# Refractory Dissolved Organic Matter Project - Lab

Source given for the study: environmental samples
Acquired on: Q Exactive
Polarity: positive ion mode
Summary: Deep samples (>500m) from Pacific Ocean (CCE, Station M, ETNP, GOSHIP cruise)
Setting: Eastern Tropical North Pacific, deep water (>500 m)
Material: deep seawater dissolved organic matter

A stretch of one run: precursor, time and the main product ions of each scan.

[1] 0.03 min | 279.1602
279.1609:32 275.3222:15 261.1493:16 261.1112:35 234.0558:15 233.1146:15 228.8060:13 225.8426:14 205.1216:24 167.0334:26 149.0227:100 58.8919:14 58.0784:12 52.9380:11

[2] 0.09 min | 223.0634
223.0618:100 207.0330:7 177.0910:11 163.1114:10 163.0752:12 135.0809:7 127.9938:6 114.0110:6 110.9481:6 71.9802:6

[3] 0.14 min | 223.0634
223.0621:100 207.0297:10 205.0851:8 177.0525:11 163.0739:12 153.0533:13 135.0790:8 69.9222:6 67.9469:6 50.0486:6

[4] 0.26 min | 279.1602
279.1591:44 270.7175:16 254.0041:14 223.1457:19 219.1002:36 205.1200:17 205.0855:34 167.0327:31 149.0231:100 71.8827:15 59.0841:17

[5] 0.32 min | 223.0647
223.0620:100 205.0844:9 195.0639:10 181.0854:7 177.0903:14 163.0748:9 156.1812:6 149.0947:6 144.9489:5 143.1840:6 135.0789:10 114.0417:6 88.0554:6 74.9815:6

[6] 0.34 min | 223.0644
223.0622:100 207.0312:7 205.1239:11 198.8268:6 195.0657:6 181.0861:7 181.0729:6 177.0912:14 177.0543:9 163.0743:10 136.8245:6 119.0910:7 110.1000:6

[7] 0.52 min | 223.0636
223.0621:100 205.0854:7 181.0996:5 177.0909:12 163.0746:10 151.1908:5 128.0643:7 98.0871:6 82.8855:6 65.8962:5

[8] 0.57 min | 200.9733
200.9721:28 196.0432:6 195.9881:8 192.9868:11 190.9881:100 187.0092:5 177.9775:8 171.9759:5 170.0825:7 162.9929:8 157.9799:5 146.0289:5 145.0336:8 105.0026:5 100.1038:4 87.1146:4 75.9398:7 57.9452:5

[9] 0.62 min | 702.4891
410.6978:9 354.7357:8 352.7401:32 350.7426:28 296.7784:15 294.7812:71 292.7842:100 290.7874:32 258.8167:14 256.8200:35 254.8221:19 236.8225:8 234.8259:14 198.8616:19 196.8647:16 96.9214:9 82.9445:21 80.9474:59

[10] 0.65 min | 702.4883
410.6970:9 354.7374:8 352.7397:36 350.7424:31 296.7791:16 294.7812:74 292.7842:100 290.7872:31 258.8170:16 256.8201:38 254.8223:18 252.8362:8 236.8229:9 234.8258:14 198.8617:23 196.8648:17 82.9444:25 80.9474:65

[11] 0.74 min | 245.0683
245.0651:14 239.9522:18 234.9479:7 221.9408:24 216.9360:41 199.0587:3 198.9256:12 146.0298:4 128.0189:20 126.8950:4 107.0409:4 82.9444:49 80.9474:100

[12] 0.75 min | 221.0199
221.0181:44 202.0415:6 196.0037:6 184.0309:3 179.0255:100 177.9932:4 172.9879:91 161.0150:47 154.9774:57

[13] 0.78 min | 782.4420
432.6915:16 430.6995:10 374.7319:24 372.7374:31 370.7415:8 316.7742:17 314.7783:30 312.7828:13 292.7838:5 258.8168:34 256.8201:100 254.8232:62 200.8586:6 198.8614:31 196.8641:24 96.9215:7 82.9440:12 80.9474:42

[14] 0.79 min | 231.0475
231.0475:16 194.0596:6 189.0544:23 188.0222:7 183.0172:25 171.0438:96 165.0063:100 146.9954:3 143.0490:3 137.0114:4

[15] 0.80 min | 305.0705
262.0450:6 245.0667:55 239.0291:100 227.0560:32 221.0185:73 179.0258:19 172.9882:9 161.0151:10 154.9774:6 107.0405:7 82.9445:9 80.9475:11

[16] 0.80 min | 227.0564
227.0557:26 202.0415:6 184.0311:3 179.0255:100 167.0031:6 161.0150:47

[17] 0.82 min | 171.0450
161.1702:37 161.0287:35 156.9740:60 156.0925:51 143.0850:39 141.0360:100 138.0183:47 132.1374:31 111.9895:32 111.0433:64 104.8995:56 89.0703:70

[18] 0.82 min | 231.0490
231.0471:17 194.0597:6 189.0542:24 188.0219:7 183.0170:26 171.0437:91 165.0061:100 161.0593:3 155.0218:4 143.0489:4 137.0112:4

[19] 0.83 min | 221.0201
221.0181:47 215.0346:3 202.0414:7 196.0039:6 179.0256:100 177.9931:4 172.9879:86 161.0150:45 154.9774:59

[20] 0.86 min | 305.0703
287.1019:3 262.0464:6 245.0664:57 244.9890:9 239.0291:100 238.9516:10 227.0557:33 221.0184:59 218.9741:4 201.0737:8 200.9634:5 179.0256:22 172.9884:8 161.0161:8 154.9781:5 107.0407:19 82.9444:21 80.9476:29

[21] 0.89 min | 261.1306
261.1302:100 218.9827:1 161.0283:1 107.0404:1 82.9446:1 80.9472:1

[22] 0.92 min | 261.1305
261.1302:100 201.0594:1 161.0287:1 107.0400:1 82.9444:1

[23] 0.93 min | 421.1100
421.1136:100 403.1458:5 403.1001:9 396.0881:2 377.1270:6 375.1169:3 361.0986:2 359.1123:6 325.2068:2 312.1562:3 299.0515:2 299.0216:2 164.9202:2 152.8491:3 126.8588:2 81.0071:2 80.9474:5 69.0626:2

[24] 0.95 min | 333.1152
333.1137:100 316.0840:1 315.1587:3 315.1045:5 305.1505:1 305.1122:1 301.0902:3 289.1187:3 287.1390:1 287.1035:2 271.1098:2 262.8888:1 257.1494:1 236.7537:1 215.1386:1 172.0533:1

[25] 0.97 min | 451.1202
451.1245:100 433.1113:16 433.0719:3 407.1367:5 407.0905:4 405.1251:5 389.1241:7 387.1167:5 379.0743:3 373.1015:3 281.7761:2 219.1818:2 171.0293:2 152.8526:3 146.8764:3 128.0696:5 101.9700:2 63.8996:3

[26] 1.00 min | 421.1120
421.1108:100 403.1473:4 403.1013:13 389.0927:2 377.1234:8 375.1159:5 359.1493:3 359.1131:4 333.1400:3 196.9858:2 193.2193:2 175.8155:2 143.0690:2 132.1357:2 111.8526:2 100.9495:2 74.9533:2 55.0580:1

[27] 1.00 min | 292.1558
292.1558:100 275.1049:1 274.1468:1 274.1093:1 274.0710:1 247.1084:1 246.1125:1 246.0755:1 230.1166:1 228.8034:1 204.2353:1 154.0356:1 134.0824:1 130.0858:1 104.9226:1 61.0733:1

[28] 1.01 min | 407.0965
407.0911:100 396.0460:1 389.1311:11 389.0782:7 375.1159:2 372.0381:2 363.1079:5 361.1374:5 361.0946:4 347.1235:4 345.0984:4 343.1261:3 343.0827:1 295.0408:1 287.0915:2 196.0234:2 192.0499:2 57.9124:2

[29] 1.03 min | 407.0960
407.0906:100 390.1188:2 389.1315:13 389.0804:9 375.1191:3 371.0845:3 363.1510:5 363.1102:5 361.1391:5 361.0981:5 345.1349:3 345.0960:6 343.1234:4 330.0966:2 329.1156:2 325.0758:3 273.0733:2 142.9111:2

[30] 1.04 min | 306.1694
306.1710:100 289.1174:1 288.0884:1 278.1024:1 236.0564:1 130.0857:1 81.0775:1
